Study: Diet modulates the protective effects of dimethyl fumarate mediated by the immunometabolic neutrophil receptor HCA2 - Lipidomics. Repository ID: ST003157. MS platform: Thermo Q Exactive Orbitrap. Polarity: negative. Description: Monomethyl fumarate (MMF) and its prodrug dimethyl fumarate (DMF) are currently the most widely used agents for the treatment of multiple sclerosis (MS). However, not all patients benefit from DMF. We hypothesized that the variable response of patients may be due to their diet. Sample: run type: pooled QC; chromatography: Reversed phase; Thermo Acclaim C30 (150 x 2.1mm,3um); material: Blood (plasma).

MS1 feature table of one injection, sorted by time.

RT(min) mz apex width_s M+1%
0.17 469.7808 3.1e5 6 -
0.17 483.7967 2.7e5 6 -
0.17 497.8125 1.1e5 13 -
0.17 465.7865 9.5e4 6 -
0.17 479.8023 7.5e4 5 -
1.21 1607.8713 4.0e5 13 95
1.21 1465.7576 2.5e5 10 -
1.21 1729.9142 2.2e5 11 -
1.21 588.8961 1.7e5 6 -
1.21 536.8836 1.6e5 10 -
1.24 1475.7962 6.4e5 13 57
1.24 1387.7430 6.0e5 13 55
1.24 510.8799 5.9e5 5 -
1.24 1431.7691 5.4e5 13 74
1.24 578.8678 4.8e5 5 -
1.24 1519.8204 4.8e5 13 74
1.24 568.8389 4.6e5 5 -
1.24 1299.6908 4.2e5 15 -
1.24 1563.8462 4.2e5 13 71
1.24 516.8258 3.9e5 8 -
1.24 482.7913 3.7e5 6 -
1.24 594.8421 3.6e5 10 -
1.24 566.7533 3.5e5 9 -
1.24 1255.6635 3.2e5 10 -
1.24 624.7113 3.1e5 6 -
1.24 1651.8974 2.6e5 13 76
1.24 1709.8542 2.6e5 10 74
1.24 462.7339 2.5e5 6 -
1.24 1577.7770 2.4e5 10 -
1.24 1489.7259 2.3e5 9 -
1.24 1522.8250 2.3e5 11 -
1.24 1445.6984 2.3e5 9 -
1.24 628.7958 2.3e5 8 -
1.24 1695.9245 2.1e5 13 -
1.24 1623.8041 1.9e5 9 -
1.24 1621.8038 1.9e5 10 -
1.24 524.8953 1.6e5 5 -
1.24 662.8294 1.5e5 5 -
1.24 1302.6919 1.5e5 11 -
1.24 1491.7301 1.4e5 9 -
